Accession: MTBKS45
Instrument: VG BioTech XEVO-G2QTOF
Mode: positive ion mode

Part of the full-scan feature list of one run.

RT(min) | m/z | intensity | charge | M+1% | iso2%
0.47 | 135.946 | 8.5e2 | - | - | -
0.64 | 128.952 | 1.1e3 | - | - | -
0.69 | 129.139 | 1.4e3 | - | - | -
0.70 | 146.166 | 4.7e3 | - | - | -
0.72 | 183.964 | 1.5e3 | - | - | -
0.72 | 218.950 | 1.9e3 | - | - | -
0.72 | 426.902 | 1.6e3 | - | - | -
0.72 | 130.018 | 2.3e3 | - | - | -
0.72 | 86.994 | 2.0e3 | - | - | -
0.72 | 557.860 | 9.3e2 | - | - | -
0.72 | 152.038 | 1.2e3 | - | - | -
0.72 | 167.014 | 1.2e3 | - | - | -
0.72 | 102.971 | 1.2e3 | - | - | -
0.72 | 590.811 | 8.7e2 | - | - | -
0.73 | 216.952 | 1.1e4 | 1 | 19 | -
0.73 | 200.974 | 8.4e3 | - | - | -
0.73 | 344.876 | 6.6e3 | - | - | -
0.73 | 201.976 | 2.7e3 | - | - | -
0.73 | 148.977 | 1.4e3 | - | - | -
0.73 | 702.794 | 1.0e3 | 1 | 70 | 48
0.73 | 313.923 | 8.6e2 | - | - | -
0.73 | 198.941 | 2.2e4 | 1 | 19 | -
0.73 | 84.961 | 1.0e4 | - | - | -
0.73 | 442.879 | 5.9e3 | 1 | 35 | -
0.73 | 588.815 | 3.1e3 | - | - | -
0.73 | 202.972 | 2.8e3 | - | - | -
0.73 | 114.989 | 2.7e3 | - | - | -
0.73 | 255.945 | 2.6e3 | - | - | -
0.73 | 224.991 | 2.3e3 | - | - | -
0.73 | 556.860 | 2.1e3 | - | - | -
0.73 | 398.907 | 1.5e3 | - | - | -
0.73 | 686.821 | 9.2e2 | - | - | -
0.73 | 688.809 | 8.9e2 | - | - | -
0.73 | 214.918 | 3.0e4 | - | - | -
0.73 | 125.987 | 2.4e4 | - | - | -
0.73 | 128.020 | 1.1e4 | - | - | -
0.73 | 112.008 | 5.6e3 | - | - | -
0.73 | 151.036 | 5.3e3 | - | - | -
0.73 | 239.968 | 5.2e3 | 1 | 27 | -
0.73 | 182.963 | 4.6e3 | - | - | -
0.73 | 459.859 | 2.0e3 | - | - | -
0.73 | 573.841 | 1.6e3 | - | - | -
0.73 | 102.035 | 1.0e3 | - | - | -
0.73 | 328.899 | 7.0e3 | 1 | 24 | 21
0.73 | 132.999 | 2.8e3 | - | - | -
0.73 | 81.522 | 2.2e3 | - | - | -
0.73 | 156.015 | 1.3e3 | - | - | -
0.73 | 558.861 | 1.2e3 | - | - | -
0.73 | 153.034 | 1.0e3 | - | - | -
0.73 | 105.004 | 9.3e2 | - | - | -
0.73 | 314.921 | 8.7e2 | - | - | -
0.73 | 110.010 | 3.2e4 | - | - | -
0.73 | 223.990 | 6.0e3 | - | - | -
0.73 | 444.878 | 2.6e3 | - | - | -
0.73 | 143.998 | 2.0e3 | - | - | -
0.73 | 460.857 | 1.7e3 | 1 | 18 | -
0.73 | 427.904 | 9.1e2 | - | - | -
0.73 | 589.817 | 8.9e2 | - | - | -
0.74 | 111.011 | 6.2e3 | - | - | -
0.74 | 200.939 | 4.1e3 | - | - | -
0.74 | 474.835 | 3.8e3 | - | - | -
0.74 | 129.022 | 2.3e3 | - | - | -
0.74 | 225.988 | 2.2e3 | - | - | -
0.74 | 574.837 | 1.4e3 | - | - | -
0.74 | 241.965 | 1.1e3 | - | - | -
0.74 | 458.857 | 8.3e3 | - | - | -
0.74 | 572.838 | 3.3e3 | - | - | -
0.74 | 232.929 | 3.2e3 | - | - | -
0.74 | 218.912 | 1.6e3 | - | - | -
0.74 | 312.922 | 2.6e3 | - | - | -
0.74 | 414.883 | 1.5e3 | - | - | -
0.74 | 184.962 | 1.4e3 | - | - | -
0.74 | 215.922 | 1.3e3 | - | - | -
0.74 | 428.900 | 9.2e2 | - | - | -
0.74 | 131.130 | 1.6e4 | - | - | -
0.74 | 130.966 | 3.9e3 | - | - | -
0.75 | 126.991 | 9.6e2 | - | - | -
0.75 | 61.008 | 8.5e2 | - | - | -
0.75 | 132.133 | 1.5e3 | - | - | -
0.75 | 114.104 | 8.8e3 | 1 | 8 | -
0.76 | 330.901 | 9.0e2 | - | - | -
0.76 | 90.527 | 8.3e2 | - | - | -
0.77 | 130.087 | 1.0e3 | 1 | 10 | -
0.78 | 320.868 | 5.1e3 | 1 | 18 | 41
0.78 | 534.788 | 9.4e2 | - | - | -
0.78 | 450.822 | 8.4e2 | - | - | -
0.78 | 336.844 | 8.8e3 | 1 | 6 | 23
0.78 | 236.906 | 1.4e3 | - | - | -
0.78 | 420.809 | 1.1e3 | - | - | -
0.78 | 550.769 | 1.1e3 | - | - | -
0.79 | 488.791 | 1.1e3 | 1 | 16 | 58
0.79 | 504.768 | 1.7e3 | - | - | -
0.79 | 124.924 | 3.0e3 | - | - | -
0.80 | 208.885 | 6.1e3 | - | - | -
0.80 | 542.732 | 6.5e3 | - | - | -
0.80 | 274.874 | 2.5e3 | - | - | -
0.80 | 526.758 | 1.5e3 | - | - | -
0.80 | 290.848 | 2.4e4 | 1 | 4 | 36
0.80 | 626.693 | 1.0e3 | - | - | -
0.80 | 206.887 | 2.4e4 | 1 | 4 | -
